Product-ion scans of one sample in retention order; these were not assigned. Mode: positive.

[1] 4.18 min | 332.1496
269.2661; 23
150.0611; 103
149.0576; 999
105.0306; 67

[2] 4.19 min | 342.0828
342.0826; 136
340.1125; 70
285.0302; 107
284.0304; 55
283.0257; 899
281.0292; 89
267.0200; 69
265.0146; 149
240.2299; 34
239.9981; 27
238.9996; 160
220.9933; 38
212.9836; 60
163.0720; 52
150.0620; 115
149.0577; 999
106.0327; 101
105.0298; 714

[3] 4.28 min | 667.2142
665.4528; 57
665.3896; 58
665.2923; 33
664.3286; 67
647.3959; 31
354.0827; 41
353.2058; 37
353.0955; 61
351.1828; 57
339.1114; 60
338.1081; 234
337.2382; 119
337.1060; 999
335.2134; 43
333.2066; 35
177.1100; 44
163.1111; 33
133.0828; 30

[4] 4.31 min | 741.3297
741.3297; 999
739.5067; 122
739.4500; 108
739.3839; 70
739.0590; 110
738.5005; 298
737.5020; 537
737.4420; 176
727.4146; 75
561.2804; 70
436.1870; 72
353.2559; 68
347.2169; 77
295.1184; 91
245.1365; 79
243.1379; 91
177.1092; 70
145.1057; 79

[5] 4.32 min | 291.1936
291.1929; 999
275.1838; 89
274.2287; 59
273.1590; 51
263.0284; 63
262.1088; 47
251.1244; 160
236.1161; 47
204.0484; 47
201.0807; 51
178.0716; 55
161.0598; 177
155.9997; 45
151.1086; 45
138.0073; 53
112.0413; 69
105.0594; 79
105.0294; 55

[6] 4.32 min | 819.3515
819.3536; 999
816.4809; 89
816.1626; 43
815.8167; 59
759.3290; 151
699.3132; 70
581.2546; 46
579.2261; 45
519.2494; 75
502.1938; 43
493.2132; 46
459.2287; 58
455.7256; 43
377.2262; 54
318.1588; 62
311.1939; 43
247.0888; 42
183.1078; 54

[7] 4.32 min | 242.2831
242.2818; 999
223.1334; 73
217.9584; 76
205.1929; 326
204.9791; 45
163.1437; 56
149.0830; 65
144.1355; 48
139.1084; 68
127.1069; 62
116.9193; 68
111.0741; 82
97.0187; 68
86.0996; 127

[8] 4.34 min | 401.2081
401.2076; 999
399.3166; 28
399.2625; 29
399.0650; 19
388.0096; 21
385.2590; 24
345.1365; 90
287.0901; 30
281.1413; 24
276.1153; 20
271.0653; 31
265.1076; 19
258.1064; 20
245.9611; 29
204.0992; 21
161.0935; 20
133.9660; 34
124.9843; 21

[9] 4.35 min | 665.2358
663.4347; 36
663.3752; 25
663.3471; 21
353.1334; 33
352.1246; 240
351.1203; 999
338.1114; 99
337.2341; 21
337.1041; 667
335.1246; 24

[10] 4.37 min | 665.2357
663.4318; 117
663.3353; 46
662.3928; 23
428.7289; 26
407.7177; 26
365.1454; 25
357.1384; 33
353.1189; 32
352.1273; 168
351.1211; 999
349.1699; 22
339.1079; 42
338.1093; 123
337.2057; 22
337.1048; 641
335.2163; 22
333.2211; 32
187.1073; 21

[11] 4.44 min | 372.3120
372.3116; 999
332.1886; 97
325.3255; 197
313.2426; 170
296.3085; 84
285.0996; 94
279.2327; 137
268.2699; 140
263.0716; 80
259.2423; 114
255.2343; 120
243.0746; 107
236.1068; 120
215.0073; 97
149.0599; 170
130.0462; 274
109.1008; 100
85.0231; 140

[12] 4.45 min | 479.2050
479.2060; 999
477.2848; 162
459.3515; 38
447.3178; 37
444.9709; 35
437.3091; 37
428.1791; 58
343.1529; 32
279.1779; 31
261.0420; 35
219.1323; 31
211.1024; 31
179.0659; 35
165.0902; 42
133.0780; 45
123.0175; 38
121.0995; 32
95.0819; 30

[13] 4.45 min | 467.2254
467.2227; 999
465.3138; 82
464.3596; 94
407.2064; 173
393.1544; 73
338.0294; 66
311.1567; 82
295.1793; 75
240.1107; 66
237.1488; 82
235.0064; 71
233.0915; 82
232.1168; 66
223.0616; 71
209.0978; 73
155.0693; 75
149.0586; 66
97.0962; 110

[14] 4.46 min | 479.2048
479.2040; 999
477.3235; 49
477.2935; 46
477.2604; 52
459.2713; 34
440.4731; 41
388.1787; 32
367.1848; 33
363.1360; 40
327.1897; 38
278.0768; 42
268.2369; 33
243.1743; 32
237.1244; 44
209.0596; 32
208.0970; 34
125.0578; 34
121.0588; 34

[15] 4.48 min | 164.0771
164.0775; 220
106.0338; 114
105.0298; 999

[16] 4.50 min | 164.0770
164.0778; 484
113.0401; 36
106.0344; 236
105.0301; 999
104.9899; 21
91.0494; 24

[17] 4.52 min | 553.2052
553.2042; 999
551.6563; 46
551.5695; 46
551.3177; 152
550.5717; 12
550.3312; 13
549.8077; 10
537.3416; 9
431.1659; 15
393.2019; 11
334.0964; 11
333.0942; 79
227.1256; 11
193.0842; 10
177.1162; 9
149.0596; 16
133.0809; 38
121.0625; 11

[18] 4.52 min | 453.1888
453.1884; 999
366.2591; 23
348.1967; 36
347.1852; 29
323.1505; 22
279.2093; 23
225.0043; 52
211.1498; 23
210.1226; 27
204.7867; 23
163.1114; 28
149.0649; 25
143.0365; 34
141.0346; 21
123.1053; 23
111.0650; 25
99.0402; 42
89.0547; 31

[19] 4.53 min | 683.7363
683.7333; 999
682.0781; 123
681.7438; 145
681.4537; 31
681.4008; 41
680.4604; 51
676.0712; 24
451.2288; 33
366.1392; 36
337.1041; 37
247.2027; 30
243.1490; 36
221.1397; 23
188.1005; 33
177.1099; 58
166.0883; 40
144.0745; 40
89.0566; 63

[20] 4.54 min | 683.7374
683.7359; 999
682.0779; 104
681.7371; 110
681.3947; 59
680.4636; 48
407.2046; 26
366.1404; 65
365.1375; 101
338.1051; 38
337.1061; 33
311.2077; 26
232.1271; 28
221.1371; 33
188.1018; 38
177.1135; 43
166.0872; 40
133.0831; 90
117.0861; 25

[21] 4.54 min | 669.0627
669.0592; 999
667.4070; 121
667.0582; 141
666.7189; 100
666.4182; 22
451.2316; 21
407.2039; 20
365.1373; 21
311.2044; 24
291.2309; 24
232.1285; 21
221.1337; 29
210.1154; 23
188.1003; 39
177.1094; 78
166.0893; 22
133.0830; 43
121.0630; 27

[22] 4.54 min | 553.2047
553.2053; 999
551.6564; 116
551.5638; 17
551.3201; 206
550.3343; 24
431.1691; 23
389.3138; 40
388.3073; 63
333.0951; 23
255.2319; 30
237.2211; 17
232.1291; 17
209.1227; 18
177.1122; 29
165.0897; 18
163.0726; 18
133.0844; 34
89.0548; 29

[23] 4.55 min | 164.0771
164.0771; 295
106.0335; 90
105.0298; 999

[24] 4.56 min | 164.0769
164.0771; 331
106.0333; 99
105.0296; 999

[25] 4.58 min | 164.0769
164.0774; 355
106.0334; 121
105.0299; 999

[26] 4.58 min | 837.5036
837.4995; 999
835.5226; 126
835.0194; 128
834.4918; 33
805.0030; 17
804.4941; 16
291.2318; 33
287.1778; 11
247.2060; 15
243.1544; 14
221.1382; 21
188.1037; 12
177.1105; 28
166.0889; 11
155.0995; 13
133.0836; 44
131.0668; 11
89.0554; 24

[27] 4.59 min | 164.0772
164.0773; 336
106.0341; 133
105.0300; 999

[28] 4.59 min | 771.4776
769.4854; 734
768.9780; 999
768.4548; 344
335.2622; 117
291.2318; 408
265.1640; 251
247.2059; 201
243.1521; 256
221.1379; 385
199.1246; 188
177.1111; 681
175.0937; 125
155.0968; 120
133.0834; 878
131.0671; 138
89.0555; 401
87.0388; 209
85.0967; 113

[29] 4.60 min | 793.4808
793.4739; 999
791.4971; 127
790.9941; 132
790.4655; 60
761.4683; 18
760.9754; 20
760.4733; 19
291.2322; 53
265.1692; 25
247.2038; 23
243.1491; 25
221.1386; 43
177.1110; 43
165.0903; 18
155.0972; 19
133.0833; 80
89.0553; 50
87.0395; 20

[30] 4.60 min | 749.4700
747.4673; 588
746.9645; 840
746.4374; 456
309.1906; 168
291.2319; 506
265.1645; 312
247.2045; 221
243.1514; 360
221.1385; 587
199.1247; 344
177.1111; 904
165.0896; 175
155.0973; 158
146.0906; 158
133.0826; 999
124.0780; 227
89.0550; 507
87.0398; 208

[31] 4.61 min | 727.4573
725.4562; 596
724.9529; 831
724.4241; 266
291.2334; 409
265.1649; 257
247.2065; 216
243.1519; 364
221.1375; 513
199.1248; 356
177.1108; 759
175.0947; 210
165.0896; 134
155.0977; 279
133.0833; 999
131.0682; 160
124.0780; 128
89.0554; 418
87.0393; 197

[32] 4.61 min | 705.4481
366.1402; 191
365.1369; 999
177.1107; 25
133.0835; 29

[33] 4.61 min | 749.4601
747.4698; 927
746.9673; 999
746.4388; 406
353.2184; 179
335.2594; 151
291.2331; 387
265.1656; 241
247.2079; 229
243.1522; 183
221.1385; 534
199.1253; 298
177.1110; 849
175.0956; 200
155.0983; 199
133.0832; 867
131.0672; 179
89.0547; 496
87.0409; 158

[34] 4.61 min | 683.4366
681.4319; 265
680.9257; 271
680.3991; 206
365.1350; 125
291.2326; 416
265.1651; 233
247.2046; 218
243.1535; 297
221.1380; 492
199.1248; 403
177.1110; 709
165.0901; 178
155.0978; 261
133.0835; 999
124.0781; 146
121.0627; 139
89.0556; 598
87.0391; 209

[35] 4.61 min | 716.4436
716.4417; 625
713.9138; 370
713.4034; 377
495.2573; 268
451.2316; 313
407.2050; 319
311.2031; 287
291.2322; 737
254.1425; 379
232.1287; 294
221.1384; 277
210.1168; 404
188.1027; 452
177.1098; 534
166.0888; 609
144.0746; 391
133.0832; 999
89.0558; 717

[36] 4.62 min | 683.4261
681.4284; 658
680.9269; 843
680.3995; 242
335.2583; 131
291.2321; 393
265.1641; 295
247.2056; 238
243.1507; 364
221.1384; 623
199.1246; 322
177.1110; 822
165.0886; 168
155.0968; 273
133.0831; 999
131.0675; 160
121.0616; 135
89.0556; 535
87.0394; 136

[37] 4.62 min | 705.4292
705.4214; 999
703.4434; 63
702.9440; 92
702.4121; 23
366.1401; 44
365.1361; 267
291.2331; 36
265.1639; 21
247.2056; 17
243.1518; 22
221.1389; 37
199.1242; 31
177.1108; 50
165.0890; 15
155.0975; 21
133.0837; 84
89.0555; 35
87.0389; 15

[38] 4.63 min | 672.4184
672.4174; 441
669.3823; 470
451.2320; 576
407.2066; 325
333.2162; 443
311.2019; 374
291.2324; 802
289.1889; 314
254.1423; 448
247.2056; 354
232.1298; 500
210.1160; 508
188.1019; 623
177.1113; 859
166.0884; 763
144.0739; 522
133.0839; 999
89.0555; 950

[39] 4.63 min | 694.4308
694.4275; 462
691.8980; 410
691.3966; 412
451.2327; 399
407.2046; 290
333.2152; 334
311.2031; 344
291.2323; 485
254.1431; 441
247.2051; 386
232.1300; 537
210.1169; 456
188.1019; 319
177.1112; 613
166.0887; 496
144.0750; 440
133.0836; 999
89.0558; 730

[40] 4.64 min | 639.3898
639.3820; 999
637.4044; 43
636.8984; 49
636.3740; 34
291.2330; 32
265.1658; 12
247.2064; 16
243.1481; 11
221.1375; 37
199.1236; 20
177.1112; 57
165.0896; 15
155.0979; 16
133.0828; 71
121.0620; 12
89.0553; 36
87.0396; 12
85.0973; 12

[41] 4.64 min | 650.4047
647.8681; 324
647.3688; 616
495.2533; 264
451.2314; 249
407.2038; 319
333.2161; 308
311.2033; 357
291.2311; 593
254.1416; 414
247.2059; 331
232.1292; 482
210.1156; 475
188.1007; 507
177.1107; 614
166.0894; 448
144.0746; 403
133.0833; 999
89.0553; 705

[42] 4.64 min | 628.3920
628.3897; 330
625.8580; 351
625.3566; 554
451.2312; 476
407.2053; 291
311.2027; 280
291.2332; 330
276.1553; 265
254.1433; 364
247.2063; 329
232.1298; 406
210.1174; 335
188.1028; 377
177.1109; 837
166.0888; 460
144.0741; 303
133.0836; 999
89.0560; 625

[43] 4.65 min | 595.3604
595.3560; 999
593.3647; 18
592.8695; 24
592.3489; 38
291.2323; 22
265.1632; 10
247.2064; 17
243.1518; 13
221.1373; 27
199.1247; 16
177.1111; 38
166.0890; 14
165.0893; 13
155.0970; 20
133.0832; 68
124.0780; 17
89.0554; 38
85.0969; 10

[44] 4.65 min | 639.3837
639.3826; 999
637.4050; 47
636.9015; 46
636.3754; 22
628.8906; 12
292.2347; 11
291.2327; 23
247.2069; 13
232.1298; 13
221.1380; 23
199.1243; 11
177.1128; 38
166.0893; 17
165.0926; 10
155.0961; 15
133.0836; 47
102.0636; 11
89.0542; 22

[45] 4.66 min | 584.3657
582.3322; 262
581.3320; 754
451.2291; 310
407.2034; 221
333.2147; 250
311.2015; 310
291.2309; 360
289.1917; 245
276.1575; 261
254.1436; 294
247.2045; 385
210.1159; 323
188.1021; 499
177.1114; 498
166.0903; 359
144.0741; 288
133.0825; 999
89.0550; 733

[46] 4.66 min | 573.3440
573.3430; 999
571.3649; 36
570.8552; 39
570.6690; 14
570.3328; 27
562.3521; 18
291.2308; 17
247.2047; 14
243.1509; 15
221.1386; 30
199.1252; 22
177.1105; 60
155.0963; 18
133.0833; 64
121.0626; 14
89.0550; 30
87.0396; 13
85.0973; 15

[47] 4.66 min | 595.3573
595.3553; 999
593.3766; 26
592.8773; 39
592.3493; 25
291.2327; 20
265.1623; 10
247.2048; 17
243.1507; 14
221.1368; 27
199.1234; 13
177.1109; 44
166.0903; 10
165.0911; 12
155.0977; 12
146.0920; 12
133.0827; 52
121.0607; 20
89.0554; 33

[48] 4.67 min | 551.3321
551.3298; 999
549.3491; 16
548.8336; 24
548.3200; 31
540.3398; 12
291.2294; 19
247.2041; 18
221.1375; 23
199.1248; 17
177.1097; 33
165.0881; 17
155.0976; 19
147.0773; 14
146.0899; 12
133.0837; 68
121.0620; 14
89.0556; 37
85.0962; 12

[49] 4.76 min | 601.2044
601.2052; 999
599.3667; 15
598.3926; 23
597.3893; 15
584.4368; 8
583.4334; 14
519.3793; 15
518.3751; 80
517.3742; 36
480.1661; 10
479.1699; 41
382.1002; 14
381.0926; 47
287.1479; 7
233.0773; 30
177.1113; 24
133.0827; 22
89.0548; 13

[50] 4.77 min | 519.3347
519.3333; 461
517.3718; 999
133.0841; 25

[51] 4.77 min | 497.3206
497.3201; 999
495.3824; 22
494.8082; 11
494.3095; 30
486.3332; 10
327.1992; 21
221.1387; 11
199.1233; 13
177.1097; 51
166.0884; 10
146.0924; 10
133.0839; 75
124.0781; 13
113.1292; 10
99.1122; 14
89.0550; 47
87.0403; 11
85.0964; 23

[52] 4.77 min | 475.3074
475.3071; 508
473.3451; 999
177.1099; 24
133.0830; 24
89.0555; 26

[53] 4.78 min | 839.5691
839.5681; 999
837.5411; 11
836.6183; 10
835.6175; 14

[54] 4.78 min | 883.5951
883.5945; 999
881.5711; 6
880.6318; 8
879.6435; 15

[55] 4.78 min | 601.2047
601.2040; 999
598.4683; 14
598.3964; 12
583.4337; 8
518.3850; 11
517.3719; 9
480.1644; 12
479.1699; 52
409.1359; 7
382.0982; 36
381.0923; 97
261.1083; 8
234.0834; 10
233.0784; 45
221.1382; 12
133.0774; 9
124.0768; 8
89.0569; 11

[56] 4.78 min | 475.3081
475.3057; 678
473.3457; 999
177.1096; 32
133.0832; 40
89.0546; 36

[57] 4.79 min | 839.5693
839.5692; 999
836.6137; 10
835.6230; 14
133.0819; 5

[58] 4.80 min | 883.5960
883.5947; 999
880.6426; 9
879.6448; 19

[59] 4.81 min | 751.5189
751.5170; 999
751.3880; 60

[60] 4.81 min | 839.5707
839.5696; 999
836.6188; 7
835.6165; 10

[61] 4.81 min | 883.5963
883.5950; 999
880.6403; 7
879.6440; 17

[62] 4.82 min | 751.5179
751.5174; 999
751.3906; 14

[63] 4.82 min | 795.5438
795.5433; 999
791.5893; 9

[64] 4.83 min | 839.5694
839.5686; 999
837.5478; 6
835.6152; 10

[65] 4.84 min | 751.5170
751.5174; 999

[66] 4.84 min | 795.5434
795.5432; 999
791.5891; 12

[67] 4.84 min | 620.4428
620.4428; 999
540.0062; 31

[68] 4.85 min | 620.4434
620.4425; 999
540.0056; 36

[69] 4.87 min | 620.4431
620.4425; 999
540.0033; 19

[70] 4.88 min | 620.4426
620.4424; 999
540.0054; 34

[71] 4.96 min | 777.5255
447.2401; 56
446.2364; 216
445.2331; 999
389.1698; 30
357.2891; 25
356.2863; 183
355.2827; 888
315.0999; 20

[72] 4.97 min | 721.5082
721.5074; 999
719.4742; 17
719.4299; 16
718.9362; 7
718.5587; 7
718.4780; 7
718.4285; 15
703.4813; 5
339.1772; 6
175.0989; 5
134.0863; 5

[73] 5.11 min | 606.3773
606.3776; 999
604.4448; 245
604.3658; 71
603.8880; 68
603.4386; 746
603.3476; 81
590.4035; 38
445.3750; 81
409.3533; 61
365.1373; 73
283.2103; 36
256.2345; 65
255.2361; 67
232.1254; 43
147.1017; 32
133.0831; 76
103.0708; 33
89.0546; 53

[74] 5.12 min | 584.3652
584.3637; 999
582.3676; 68
581.9657; 24
581.8782; 103
581.4069; 26
581.3760; 35
567.4525; 24
483.7959; 21
407.3306; 27
398.3221; 21
327.1980; 24
323.1942; 21
298.1502; 21
255.2649; 23
255.2310; 165
189.1151; 24
188.1017; 24
173.0917; 32

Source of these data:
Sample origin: Homo sapiens
MS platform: maXis
Clinical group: healthy
Material: skin
Project: DrugMetabolism
Tags: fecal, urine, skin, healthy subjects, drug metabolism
